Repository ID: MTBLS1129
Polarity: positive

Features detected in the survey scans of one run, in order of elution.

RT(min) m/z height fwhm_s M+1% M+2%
4.07 614.354 4.6e3 2 - -
4.07 616.156 4.5e3 2 - -
4.07 759.973 1.5e4 2 147 -
4.07 622.974 1.2e4 2 - -
4.07 623.561 1.2e4 2 - -
4.07 614.755 1.1e4 2 - -
4.07 514.482 9.4e3 2 - -
4.07 614.555 7.9e3 2 57 -
4.07 614.953 7.7e3 2 - -
4.07 515.307 7.3e3 2 - -
4.07 513.488 7.3e3 2 105 -
4.07 514.313 6.8e3 2 130 -
4.07 615.156 5.7e3 1 - -
4.07 618.957 5.4e3 2 - -
4.07 510.815 5.2e3 2 - -
4.07 510.647 4.9e3 2 - -
4.07 503.307 4.2e3 2 - -
4.07 765.195 4.2e3 2 - -
4.07 763.695 3.9e3 1 - -
4.07 618.753 2.8e3 1 - -
4.08 772.219 1.8e4 2 117 -
4.08 520.990 1.7e4 2 - -
4.08 770.982 1.6e4 2 131 -
4.08 521.821 1.4e4 2 - -
4.08 521.654 1.2e4 2 94 -
4.08 622.185 1.1e4 1 - -
4.08 623.359 1.1e4 2 52 -
4.08 626.980 1.1e4 2 - -
4.08 522.645 1.0e4 2 - -
4.08 773.464 1.0e4 2 106 -
4.08 623.758 9.8e3 2 47 -
4.08 518.154 9.8e3 2 - -
4.08 517.986 7.2e3 2 - -
4.08 522.477 7.1e3 1 - -
4.08 612.383 6.4e3 2 - -
4.08 626.562 6.3e3 2 - -
4.08 623.958 5.9e3 2 - -
4.08 519.151 5.8e3 2 - -
4.08 624.977 5.7e3 2 - -
4.08 521.326 5.7e3 2 - -
4.08 763.948 5.3e3 1 - -
4.08 623.159 4.8e3 1 - -
4.08 627.359 4.6e3 1 - -
4.08 766.970 4.6e3 2 - -
4.08 783.228 1.9e4 2 - -
4.08 781.989 1.9e4 2 121 -
4.08 528.160 1.7e4 3 107 -
4.08 528.989 1.6e4 2 89 -
4.08 631.780 1.5e4 2 - -
4.08 784.721 1.4e4 2 - -
4.08 529.987 1.3e4 2 - -
4.08 525.492 1.3e4 2 - -
4.08 773.718 1.2e4 2 - -
4.08 626.192 1.2e4 2 - -
4.08 632.363 1.1e4 2 64 -
4.08 529.493 1.0e4 1 - -
4.08 526.319 9.7e3 1 55 -
4.08 520.824 9.4e3 2 136 -
4.08 632.565 9.1e3 2 - -
4.08 529.817 8.9e3 2 123 -
4.08 526.150 8.5e3 1 63 -
4.08 527.673 8.5e3 2 - -
4.08 632.163 8.4e3 2 - -
4.08 630.991 8.3e3 2 - -
4.08 231.904 7.5e3 2 - -
4.08 635.366 6.9e3 2 61 -
4.08 785.212 6.1e3 1 - -
4.08 520.169 5.9e3 2 - -
4.08 785.955 5.5e3 2 - -
4.08 525.006 4.9e3 1 - -
4.08 533.303 4.5e3 2 - -
4.09 536.327 1.9e4 1 123 -
4.09 792.994 1.8e4 2 140 -
4.09 635.785 1.4e4 2 - -
4.09 640.590 1.4e4 2 - -
4.09 794.985 1.4e4 2 - -
4.09 534.840 1.3e4 2 - -
4.09 634.794 1.2e4 2 - -
4.09 536.830 1.2e4 2 - -
4.09 537.488 1.1e4 2 - -
4.09 527.505 1.0e4 2 - -
4.09 635.989 9.9e3 1 - -
4.09 639.794 9.7e3 2 - -
4.09 532.994 9.2e3 1 - -
4.09 532.007 9.2e3 2 - -
4.09 525.323 8.3e3 2 125 -
4.09 795.230 6.6e3 1 - -
4.09 641.571 6.5e3 1 - -
4.09 632.764 6.1e3 1 - -
4.09 541.308 4.9e3 1 - -
4.09 795.727 1.5e4 2 - -
4.09 536.008 1.5e4 2 - -
4.09 532.827 1.5e4 2 56 -
4.09 641.179 1.3e4 2 - -
4.09 648.604 1.3e4 2 - -
4.09 533.656 1.3e4 2 - -
4.09 795.973 1.2e4 1 - -
4.09 534.673 1.1e4 2 136 -
4.09 640.971 1.1e4 2 - -
4.09 641.369 9.8e3 2 - -
4.09 537.659 9.5e3 2 - -
4.09 638.801 9.4e3 2 - -
4.09 539.670 8.3e3 1 - -
4.09 798.460 7.8e3 2 - -
4.10 803.999 1.8e4 2 - -
4.10 806.728 1.5e4 2 51 -
4.10 542.016 1.4e4 2 97 -
4.10 806.978 1.4e4 2 - -
4.10 543.336 1.3e4 2 - -
4.10 657.402 1.2e4 2 - -
4.10 539.515 1.2e4 2 - -
4.10 541.161 1.1e4 2 - -
4.10 540.334 9.9e3 1 - -
4.10 650.175 9.7e3 2 - -
4.10 809.467 9.4e3 2 - -
4.10 647.602 9.4e3 2 - -
4.10 658.384 7.1e3 2 - -
4.10 552.316 6.9e3 1 - -
4.10 661.785 6.7e3 1 - -
4.10 651.976 6.7e3 2 - -
4.10 650.376 6.5e3 1 - -
4.10 652.977 5.8e3 1 - -
4.10 645.370 5.6e3 1 - -
4.10 552.164 1.9e4 2 - -
4.10 658.199 1.8e4 2 - -
4.10 817.736 1.7e4 2 - -
4.10 547.338 1.7e4 2 115 -
4.10 546.678 1.4e4 2 - -
4.10 820.219 1.3e4 2 64 -
4.10 550.841 1.3e4 1 - -
4.10 820.477 1.1e4 2 - -
4.10 658.582 1.1e4 2 - -
4.10 658.982 1.1e4 1 - -
4.10 549.350 1.0e4 1 101 -
4.10 660.784 9.4e3 1 - -
4.10 661.985 9.1e3 2 - -
4.10 552.815 8.5e3 1 - -
4.10 546.519 8.2e3 1 106 -
4.10 549.161 7.7e3 1 - -
4.10 660.585 6.4e3 1 - -
4.10 811.497 5.8e3 2 - -
4.10 147.035 5.3e3 48 - -
4.11 554.671 1.8e4 2 77 -
4.11 815.003 1.8e4 2 - -
4.11 555.671 1.8e4 2 - -
4.11 558.179 1.7e4 2 - -
4.11 554.023 1.7e4 2 - -
4.11 554.182 1.7e4 2 - -
4.11 558.844 1.7e4 2 - -
4.11 828.994 1.5e4 2 - -
4.11 658.784 1.3e4 2 - -
4.11 669.789 1.2e4 2 - -
4.11 669.587 1.0e4 2 - -
4.11 831.724 1.0e4 2 - -
4.11 662.986 7.0e3 1 - -
4.12 565.530 1.9e4 2 - -
4.12 559.167 1.8e4 2 96 -
4.12 675.809 1.8e4 2 - -
4.12 839.747 1.7e4 3 - -
4.12 564.689 1.6e4 2 - -
4.12 839.997 1.5e4 2 - -
4.12 842.488 1.4e4 2 - -
4.12 667.789 1.3e4 2 - -
4.12 667.387 1.3e4 2 - -
4.12 674.043 1.3e4 1 - -
4.12 561.181 1.3e4 2 - -
4.12 676.191 1.2e4 2 - -
4.12 831.473 1.2e4 2 - -
4.12 567.325 1.1e4 1 - -
4.12 842.734 8.9e3 2 - -
4.12 566.504 1.9e4 2 91 -
4.12 569.347 1.8e4 2 148 -
4.12 676.393 1.7e4 2 50 48
4.12 850.754 1.7e4 2 - -
4.12 848.023 1.7e4 2 161 -
4.12 837.016 1.6e4 2 - -
4.12 684.616 1.6e4 2 - -
4.12 853.490 1.4e4 2 - -
4.12 568.532 1.4e4 1 - -
4.12 678.821 1.4e4 1 - -
4.12 583.836 1.3e4 2 - -
4.12 685.197 1.3e4 2 - -
4.12 683.820 1.2e4 1 - -
4.12 575.686 1.1e4 2 - -
4.12 850.504 1.1e4 2 128 -
4.12 676.590 1.1e4 2 - -
4.12 577.330 1.0e4 2 - -
4.12 574.828 1.0e4 1 - -
4.12 687.395 1.0e4 1 - -
4.12 682.827 9.9e3 2 - -
4.12 679.392 8.7e3 2 - -
4.12 677.795 8.2e3 1 - -
4.13 577.682 1.9e4 2 - -
4.13 572.036 1.7e4 2 - -
4.13 861.761 1.7e4 2 57 -
4.13 582.689 1.5e4 2 109 -
4.13 570.181 1.4e4 2 80 -
4.13 853.238 1.4e4 2 - -
4.13 688.398 8.0e3 1 - -
4.13 855.520 7.8e3 2 - -
4.13 583.540 1.9e4 2 - -
4.13 872.520 1.3e4 2 113 -
4.13 582.334 1.2e4 2 - -
4.13 582.187 1.2e4 2 - -
4.13 861.513 1.2e4 2 135 -
4.13 694.013 1.2e4 2 - -
4.13 584.835 1.1e4 1 - -
4.13 694.201 1.0e4 1 - -
4.13 696.201 1.0e4 2 - -
4.13 272.933 9.9e3 24 - -
4.13 296.116 9.3e3 2 - -
4.13 691.631 8.2e3 2 - -
4.13 860.041 7.7e3 1 - -
4.13 279.096 6.4e3 3 - -
4.14 872.037 1.8e4 2 - -
4.14 882.286 1.7e4 2 149 -
4.14 591.047 1.7e4 2 - -
4.14 883.778 1.5e4 2 - -
4.14 875.249 1.4e4 1 - -
4.14 585.022 1.4e4 2 - -
4.14 875.503 1.3e4 1 - -
4.14 696.431 1.3e4 1 - -
4.14 589.692 1.1e4 2 114 -
4.14 702.806 1.1e4 1 - -
4.14 598.344 1.1e4 2 - -
4.14 703.005 1.1e4 1 - -
4.14 700.439 1.0e4 2 - -
4.14 599.343 1.0e4 2 - -
4.14 871.045 1.0e4 1 - -
4.14 596.342 9.5e3 1 115 -
4.14 265.163 6.3e3 5 - -
4.14 719.236 1.9e4 2 - -
4.14 591.359 1.8e4 3 151 -
4.14 701.623 1.7e4 2 - -
4.14 884.027 1.6e4 1 - -
4.14 886.255 1.3e4 2 - -
4.14 886.511 1.3e4 1 - -
4.14 597.692 1.3e4 1 - -
4.14 713.812 1.2e4 1 - -
4.14 711.813 1.0e4 1 - -
4.14 598.553 9.8e3 1 - -
4.14 723.439 9.6e3 4 - -
4.15 612.871 1.9e4 1 69 -
4.15 717.249 1.9e4 1 - -
4.15 893.295 1.7e4 2 139 -
4.15 894.777 1.7e4 2 - -
4.15 606.554 1.6e4 1 - -
4.15 892.051 1.5e4 1 158 -
4.15 613.354 1.5e4 1 - -
4.15 604.197 1.4e4 2 113 -
4.15 719.837 1.3e4 1 - -
4.15 897.517 1.2e4 1 - -
4.15 711.414 1.1e4 2 - -
4.15 600.050 1.1e4 2 - -
4.15 524.612 9.5e3 1 - -
4.15 236.999 6.7e3 30 - -
4.15 610.855 1.9e4 2 - -
4.15 728.040 1.8e4 2 - -
4.15 904.299 1.6e4 2 141 -
4.15 903.059 1.5e4 1 146 -
4.15 618.358 1.5e4 1 59 -
4.15 905.789 1.4e4 2 - -
4.15 916.786 1.4e4 2 - -
4.15 607.201 1.4e4 2 - -
4.15 908.264 1.3e4 1 - -
4.15 908.525 1.2e4 1 - -
4.15 728.639 1.2e4 1 - -
4.15 726.854 8.1e3 1 - -
4.16 737.244 1.9e4 2 - -
4.16 745.854 1.9e4 2 - -
4.16 620.213 1.9e4 3 123 -
4.16 735.852 1.9e4 2 74 -
4.16 616.062 1.8e4 2 - -
4.16 615.385 1.8e4 2 - -
4.16 617.711 1.8e4 2 - -
4.16 746.049 1.7e4 2 - -
4.16 625.375 1.6e4 2 86 -
4.16 735.461 1.5e4 2 - -
4.16 626.713 1.4e4 2 79 -
4.16 914.062 1.4e4 1 156 -
4.16 927.802 1.3e4 1 - -
4.16 737.446 1.3e4 2 - -
4.16 626.362 1.2e4 2 - -
4.16 917.044 1.2e4 1 - -
4.16 746.250 1.1e4 2 - -
4.16 919.528 1.0e4 1 - -
4.16 537.333 1.0e4 2 - -
4.16 919.270 9.8e3 1 90 -
4.16 530.759 9.0e3 1 - -
4.16 532.175 7.8e3 1 - -
4.16 925.320 1.9e4 2 81 -
4.16 745.258 1.9e4 2 - -
4.16 744.660 1.9e4 2 - -
4.16 544.193 1.7e4 2 - -
4.16 744.264 1.4e4 2 - -
4.16 634.722 1.4e4 2 74 -
4.16 255.945 1.4e4 19 - -
4.16 537.911 1.4e4 2 - -
4.16 634.886 1.4e4 2 76 -
4.16 538.608 1.3e4 2 - -
4.16 927.061 1.3e4 2 - -
4.16 936.825 1.2e4 2 95 -
4.16 538.044 1.2e4 1 - -
4.16 544.478 1.1e4 2 - -
4.16 627.864 1.1e4 2 - -
4.16 537.193 1.1e4 1 - -
4.16 635.867 9.2e3 1 100 -
4.16 623.389 9.1e3 1 - -
4.17 630.070 1.9e4 2 154 -
4.17 752.871 1.9e4 2 - -
4.17 550.481 1.9e4 2 - -
4.17 637.902 1.9e4 2 161 -
4.17 753.464 1.8e4 2 - -
4.17 936.579 1.7e4 2 - -
4.17 627.566 1.7e4 1 - -
4.17 640.219 1.7e4 2 47 -
4.17 937.567 1.7e4 2 75 -
4.17 635.387 1.6e4 3 102 -
4.17 947.334 1.5e4 2 77 -
4.17 754.858 1.5e4 2 - -
4.17 948.574 1.5e4 2 - -
4.17 753.071 1.5e4 2 - -
4.17 547.334 1.4e4 2 - -
4.17 762.268 1.4e4 2 - -
4.17 544.332 1.4e4 2 - -
4.17 544.049 1.3e4 1 - -
4.17 544.900 1.3e4 2 - -
4.17 543.769 1.1e4 2 - -
4.17 538.755 1.0e4 2 - -
4.17 635.074 1.0e4 1 - -
4.17 628.053 9.5e3 2 - -
4.17 541.051 9.0e3 1 - -
4.17 633.716 8.3e3 2 - -
4.17 551.051 7.7e3 2 - -
4.17 771.474 1.9e4 2 - -
4.17 639.557 1.9e4 1 - -
4.17 771.274 1.9e4 2 - -
4.17 556.062 1.8e4 2 - -
4.17 549.922 1.8e4 2 - -
4.17 770.486 1.6e4 1 - -
4.17 770.285 1.6e4 1 - -
4.17 556.626 1.5e4 2 - -
4.17 556.206 1.5e4 2 - -
4.17 958.343 1.5e4 2 - -
4.17 959.584 1.4e4 2 78 -
4.17 761.880 1.4e4 2 - -
4.17 553.772 1.4e4 2 - -
4.17 550.337 1.3e4 1 - -
4.17 958.589 1.3e4 2 - -
4.17 644.738 1.3e4 1 - -
4.17 771.674 1.2e4 2 - -
4.17 551.189 1.2e4 2 - -
4.17 639.724 1.1e4 2 - -
4.17 780.276 1.1e4 3 - -
4.17 555.926 1.1e4 2 - -
4.17 562.637 1.1e4 2 - -
4.17 763.261 1.1e4 1 - -
4.17 642.719 1.0e4 2 - -
4.17 563.345 1.0e4 2 - -
4.17 643.725 9.9e3 1 - -
4.17 772.070 9.0e3 1 - -
4.17 960.821 8.9e3 1 - -
4.17 559.778 8.5e3 2 - -
4.17 959.330 8.5e3 2 183 -
4.18 556.774 1.8e4 2 - -
4.18 653.405 1.8e4 2 109 -
4.18 562.496 1.5e4 2 - -
4.18 780.078 1.5e4 2 - -
4.18 563.626 1.5e4 1 - -
4.18 563.770 1.4e4 2 - -
4.18 772.465 1.4e4 2 - -
4.18 779.287 1.4e4 2 - -
4.18 652.083 1.3e4 2 154 -
4.18 557.620 1.3e4 2 - -
4.18 654.730 1.3e4 2 - -
4.18 780.480 1.2e4 1 65 -
4.18 563.911 1.2e4 2 - -
4.18 779.087 1.2e4 2 - -
4.18 647.223 1.1e4 2 71 -
4.18 650.233 1.1e4 2 - -
4.18 970.589 1.1e4 1 82 -
4.18 657.381 1.1e4 1 - -
4.18 770.681 1.0e4 2 - -
4.18 969.347 1.0e4 2 80 -
4.18 562.780 1.0e4 2 - -
4.18 651.228 8.7e3 1 - -
4.18 642.077 8.4e3 2 - -
4.18 561.932 7.6e3 1 - -
4.18 647.722 7.5e3 2 - -
4.18 649.234 7.3e3 1 - -
4.18 565.781 7.2e3 2 - -
4.18 569.490 1.9e4 2 - -
4.18 568.638 1.9e4 2 - -
4.18 569.351 1.9e4 2 - -
4.18 574.940 1.9e4 2 - -
4.18 568.932 1.8e4 2 - -
4.18 661.405 1.8e4 2 - -
4.18 652.906 1.7e4 2 187 -
4.18 660.249 1.7e4 2 - -
4.18 789.084 1.6e4 2 55 -
